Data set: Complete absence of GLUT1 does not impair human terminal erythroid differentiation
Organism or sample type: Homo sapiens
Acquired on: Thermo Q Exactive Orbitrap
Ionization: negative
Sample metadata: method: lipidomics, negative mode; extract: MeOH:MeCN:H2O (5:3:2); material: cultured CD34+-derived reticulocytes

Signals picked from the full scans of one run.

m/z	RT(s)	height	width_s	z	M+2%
266.1841	97	1.2e4	6	-	-
146.0811	97	1.2e4	4	-	-
866.5387	97	9.1e4	2	1	-
513.3063	97	2.7e4	2	-	-
341.1505	97	2.6e4	2	-	-
188.0822	97	1.8e4	35	-	-
497.2906	97	1.7e4	2	-	-
234.1246	97	1.7e4	35	-	-
162.0479	97	1.4e4	26	-	-
227.1398	97	1.3e4	15	-	-
146.0712	97	1.1e4	5	-	-
245.1505	97	1.1e4	5	-	-
192.0771	97	1.1e4	4	-	-
309.1528	97	4.2e4	2	-	-
393.2285	97	1.8e4	2	-	-
262.1557	97	1.5e4	14	-	-
277.2145	97	1.2e4	3	-	-
277.3095	98	1.7e4	4	-	-
270.1461	98	1.5e4	39	-	-
295.1372	98	1.4e4	3	-	-
182.0926	98	1.3e4	14	-	-
174.9331	98	1.3e4	8	-	-
237.9712	98	1.2e4	5	-	-
225.1604	98	1.2e4	14	-	-
162.0186	98	1.1e4	6	-	-
201.0764	98	1.1e4	5	-	-
418.9735	98	8.4e4	2	-	-
392.9766	98	4.8e4	2	-	-
462.9633	98	4.7e4	2	-	-
375.2173	98	3.9e4	2	-	-
345.2071	98	3.7e4	2	-	-
438.2133	98	2.6e4	2	-	-
212.1036	98	2.6e4	69	-	-
241.1443	98	1.4e4	44	-	-
237.9780	98	1.2e4	5	-	-
244.1551	98	1.1e4	3	-	-
303.2328	98	1.0e4	4	-	-
183.1382	99	4.1e4	33	-	-
283.1547	99	3.7e4	2	-	-
162.9389	99	1.6e4	26	-	-
177.8591	99	1.3e4	3	-	-
345.1680	99	1.3e4	2	-	-
218.9986	99	1.2e4	8	-	-
166.0976	99	2.1e4	44	-	-
229.1085	99	1.4e4	3	-	-
284.1613	99	1.3e4	5	-	-
257.1396	99	1.3e4	7	-	-
245.9034	99	1.1e4	8	-	-
1157.1666	99	1.1e4	3	-	-
201.0151	99	1.0e4	6	-	-
209.1178	99	1.0e4	3	-	-
451.3066	99	4.7e4	2	-	-
197.0925	99	3.0e4	86	-	-
283.0285	99	2.4e4	51	-	-
515.3044	99	2.2e4	4	-	-
223.1699	99	1.6e4	2	-	-
381.2283	100	3.5e4	2	-	-
316.9788	100	2.1e4	49	-	-
199.1082	100	1.2e4	3	-	-
241.1079	100	1.2e4	14	-	-
313.1811	101	1.1e5	2	-	-
237.9732	101	2.2e4	6	-	-
237.1130	101	1.3e4	5	-	-
1159.1652	101	1.3e4	5	-	-
190.9852	101	3.1e4	53	-	-
214.1444	101	1.6e4	39	-	-
167.0704	101	1.5e4	38	-	-
136.0391	101	1.5e4	20	-	-
335.2228	102	4.5e4	14	-	-
594.3411	102	4.0e4	6	1	-
315.1965	102	4.0e4	2	-	-
163.0602	102	2.7e4	61	-	-
253.1809	102	2.5e4	14	-	-
222.1244	102	2.2e4	34	-	-
367.2124	102	2.2e4	12	-	-
175.9615	102	2.1e4	34	-	-
237.9779	102	2.0e4	6	-	-
168.0656	102	2.0e4	14	-	-
373.0455	102	1.9e4	10	-	-
156.0656	102	1.9e4	50	-	-
519.2593	102	1.9e4	4	-	-
209.0926	102	1.8e4	50	-	-
146.0811	102	1.4e4	8	-	-
159.0654	102	1.3e4	35	-	-
151.0389	102	1.3e4	16	-	-
250.1195	102	1.3e4	22	-	-
595.1207	102	1.3e4	5	-	-
139.0500	102	1.3e4	11	-	-
250.1560	102	1.1e4	11	-	-
157.0496	102	1.1e4	7	-	-
158.0893	102	9.7e3	11	-	-
485.2759	103	1.2e5	2	-	-
512.1822	103	1.1e5	2	-	-
135.0649	103	1.0e5	2	-	-
493.2214	103	9.1e4	2	-	-
509.2367	103	5.8e4	2	-	-
511.1838	103	5.7e4	2	-	-
495.1693	103	5.3e4	2	-	-
555.2262	103	4.2e4	2	-	-
487.2543	103	3.8e4	3	-	-
483.2594	103	3.6e4	2	-	-
207.1133	103	3.5e4	99	-	-
203.0288	103	3.5e4	33	-	-
516.2443	103	3.0e4	2	-	-
235.1336	103	2.9e4	80	-	-
221.1290	103	2.5e4	30	-	-
187.1332	103	2.4e4	24	-	-
146.0236	103	2.3e4	26	-	-
1177.1774	103	2.2e4	17	1	-
237.9500	103	2.1e4	47	-	-
204.0257	103	2.0e4	15	-	-
392.9649	103	2.0e4	12	-	-
1116.2113	103	1.9e4	19	1	-
1160.1655	103	1.8e4	6	-	-
359.0149	103	1.8e4	32	-	-
221.0815	103	1.7e4	45	-	-
224.1404	103	1.7e4	43	-	-
343.1911	103	1.5e4	12	-	-
249.1858	103	1.5e4	19	-	-
174.0663	103	1.5e4	4	-	-
223.0193	103	1.4e4	5	-	-
171.0766	103	1.3e4	14	-	-
240.9684	103	3.7e4	47	-	-
220.0796	103	3.6e4	2	-	-
337.2385	103	2.9e4	6	-	-
202.9868	103	2.5e4	55	-	-
170.0813	103	2.2e4	52	-	-
393.9626	103	2.1e4	13	-	-
745.1383	103	1.8e4	23	-	-
185.0923	103	1.8e4	40	-	-
894.1554	103	1.7e4	6	-	-
153.0910	103	1.5e4	44	-	-
1158.1670	103	1.4e4	14	-	-
437.2088	103	1.2e4	3	-	-
166.0395	103	1.1e4	7	-	-
365.2184	103	1.0e4	7	-	-
456.2240	104	8.3e4	2	1	-
337.2024	104	5.6e4	2	-	-
220.1463	104	4.2e4	5	-	-
281.2121	104	2.0e4	11	-	-
242.0819	104	1.9e4	2	-	-
1176.1792	104	1.9e4	32	-	-
490.2290	104	1.7e4	2	-	-
370.9228	104	1.6e4	20	-	-
411.9352	104	1.5e4	6	-	-
210.1130	104	1.3e4	34	-	-
142.0862	104	1.3e4	33	-	-
177.0912	104	1.2e4	3	-	-
201.0763	104	1.0e4	2	-	-
289.1297	104	3.1e4	2	-	-
309.1457	105	2.2e4	5	-	-
277.1451	105	4.2e4	3	-	-
289.0870	105	1.5e4	6	-	-
307.0780	105	1.5e4	7	-	-
229.1086	105	1.2e4	19	-	-
218.9986	105	1.2e4	11	-	-
205.0976	105	1.1e4	7	-	-
178.8580	105	9.8e3	7	-	-
826.5441	105	7.1e4	5	1	-
758.0470	105	6.3e4	2	1	-
855.0347	105	4.8e4	2	1	-
635.1408	105	4.5e4	2	-	-
960.4905	105	4.3e4	2	-	-
755.0727	105	3.1e4	2	-	-
409.2231	105	3.0e4	2	-	-
323.1866	105	1.7e4	5	-	-
719.3442	106	8.6e4	3	1	-
534.9845	106	4.0e4	2	-	-
506.9895	106	3.7e4	2	-	-
392.9767	106	3.7e4	2	-	-
442.9933	106	3.6e4	2	-	-
267.1966	106	3.6e4	21	-	-
722.3185	106	1.4e4	2	-	-
357.1740	106	1.2e4	5	-	-
167.1068	106	1.1e4	3	-	-
217.0135	106	9.9e3	11	-	-
261.1497	107	9.6e4	2	-	-
659.3231	107	1.7e4	3	-	-
198.0765	107	1.2e4	7	-	-
267.0656	107	1.2e4	7	-	-
181.1590	107	1.1e4	4	-	-
456.3445	107	2.8e4	2	-	-
343.2279	107	1.7e4	2	-	-
219.1750	107	1.5e4	7	-	-
237.9730	107	1.4e4	2	-	-
213.1239	107	1.2e4	6	-	-
241.1555	107	1.1e4	5	-	-
291.1967	107	2.8e4	4	-	-
399.2753	107	1.3e4	5	-	-
235.9610	107	1.3e4	30	-	-
201.1490	107	1.2e4	9	-	-
216.9917	107	1.1e4	17	-	-
201.0153	107	9.6e3	14	-	-
818.1591	107	9.1e3	3	-	-
230.9771	107	8.9e3	4	-	-
365.2332	108	3.2e4	2	-	-
361.2386	108	2.6e4	4	-	-
283.1553	108	1.7e4	4	-	-
461.1161	108	8.3e3	3	-	-
271.2280	108	1.7e5	16	1	-
